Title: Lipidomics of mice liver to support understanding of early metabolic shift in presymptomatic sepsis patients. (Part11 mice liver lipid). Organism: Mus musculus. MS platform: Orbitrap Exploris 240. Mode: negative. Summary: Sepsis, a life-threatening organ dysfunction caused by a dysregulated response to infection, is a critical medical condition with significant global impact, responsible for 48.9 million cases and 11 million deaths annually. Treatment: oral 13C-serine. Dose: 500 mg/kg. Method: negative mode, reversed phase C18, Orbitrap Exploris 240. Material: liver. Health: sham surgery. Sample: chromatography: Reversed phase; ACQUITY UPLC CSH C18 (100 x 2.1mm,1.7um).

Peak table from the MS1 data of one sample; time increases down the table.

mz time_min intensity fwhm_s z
946.492 6.32 1.7e5 7 1
893.156 6.32 1.6e5 5 1
1030.522 6.32 1.5e5 7 1
940.538 6.32 1.5e5 7 1
728.108 6.32 1.3e5 5 -
1040.478 6.32 1.1e5 7 -
504.135 6.32 1.1e5 16 -
1082.465 6.32 8.7e4 7 1
855.131 6.32 8.6e4 7 -
225.002 6.32 7.5e4 7 -
931.149 6.32 7.3e4 5 1
211.949 6.32 7.3e4 11 -
1108.467 6.32 7.2e4 9 1
467.190 6.32 6.8e4 8 -
257.955 6.32 6.4e4 12 -
939.521 6.32 6.0e4 7 -
1076.514 6.32 5.7e4 5 -
204.974 6.33 2.6e5 14 -
884.518 6.33 2.5e5 7 1
1092.493 6.33 2.2e5 8 1
727.106 6.33 1.4e5 5 -
208.977 6.33 1.1e5 9 -
1008.525 6.33 7.7e4 6 1
988.534 6.33 7.4e4 8 1
318.023 6.33 7.1e4 9 -
460.104 6.33 7.0e4 6 -
222.985 6.33 7.0e4 14 -
391.031 6.33 6.9e4 9 -
1098.445 6.33 6.0e4 7 1
212.946 6.33 6.0e4 12 -
1070.495 6.33 5.8e4 5 -
607.328 6.34 2.0e5 16 1
313.054 6.34 1.1e5 18 -
934.129 6.34 9.4e4 7 1
1015.480 6.34 8.6e4 8 1
962.474 6.34 6.6e4 9 -
258.952 6.34 6.4e4 10 -
1085.472 6.34 6.0e4 7 -
507.293 6.34 5.8e4 9 -
880.155 6.34 5.7e4 4 -
